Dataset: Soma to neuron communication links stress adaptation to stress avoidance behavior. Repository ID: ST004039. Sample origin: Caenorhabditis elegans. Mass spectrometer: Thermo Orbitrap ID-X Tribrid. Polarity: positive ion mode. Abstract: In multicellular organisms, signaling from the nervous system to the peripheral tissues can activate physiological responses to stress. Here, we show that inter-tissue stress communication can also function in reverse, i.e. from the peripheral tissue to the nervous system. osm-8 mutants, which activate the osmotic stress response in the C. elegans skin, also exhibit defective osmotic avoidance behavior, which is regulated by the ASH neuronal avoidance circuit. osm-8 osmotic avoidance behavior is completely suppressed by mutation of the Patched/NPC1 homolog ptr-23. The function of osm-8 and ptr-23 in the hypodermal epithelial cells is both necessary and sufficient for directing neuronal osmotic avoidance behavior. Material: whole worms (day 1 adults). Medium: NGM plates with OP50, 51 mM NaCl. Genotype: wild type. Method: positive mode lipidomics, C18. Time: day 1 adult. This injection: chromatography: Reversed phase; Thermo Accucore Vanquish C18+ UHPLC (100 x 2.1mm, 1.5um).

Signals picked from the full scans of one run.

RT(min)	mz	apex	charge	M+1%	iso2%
3.74	1043.1155	2.0e5	-	-	-
3.74	860.4898	1.9e5	-	-	-
3.77	466.3291	9.4e5	-	-	-
3.77	464.3368	6.4e5	-	-	-
3.77	886.5437	5.1e5	-	-	-
3.77	484.3155	4.7e5	-	-	-
3.77	353.3050	3.4e5	-	-	-
3.77	284.2947	3.3e5	-	-	-
3.77	736.4755	3.2e5	-	-	-
3.77	916.5545	3.0e5	-	-	-
3.77	722.4603	2.5e5	-	-	-
3.77	948.5440	2.1e5	1	57	-
3.77	896.5632	1.9e5	1	64	-
3.79	558.3529	2.0e6	1	31	-
3.79	321.2424	1.8e6	1	26	-
3.79	492.3682	1.4e6	1	33	-
3.79	1448.9250	1.3e6	1	97	49
3.79	320.2583	1.2e6	1	16	-
3.79	315.2529	1.1e6	-	-	-
3.79	469.2925	9.0e5	1	32	-
3.79	283.2631	8.0e5	-	-	-
3.79	505.3638	5.6e5	-	-	-
3.79	698.4387	4.5e5	-	-	-
3.79	800.4862	4.5e5	1	56	-
3.79	830.5178	4.4e5	-	-	-
3.79	362.9868	3.0e5	-	-	-
3.79	638.4027	2.7e5	-	-	-
3.79	750.4707	2.5e5	-	-	-
3.79	534.4152	2.4e5	-	-	-
3.82	1279.7783	2.1e6	1	80	27
3.82	634.4077	1.8e6	1	31	-
3.82	400.3784	1.4e6	-	-	-
3.82	818.4966	9.1e5	1	40	-
3.82	838.5226	4.3e5	1	52	-
3.82	427.2639	4.2e5	-	-	-
3.82	355.3682	3.5e5	-	-	-
3.82	689.4574	2.2e5	-	-	-
3.84	415.3205	9.8e5	-	-	-
3.84	644.3921	4.8e5	1	38	-
3.84	338.3417	3.7e5	-	-	-
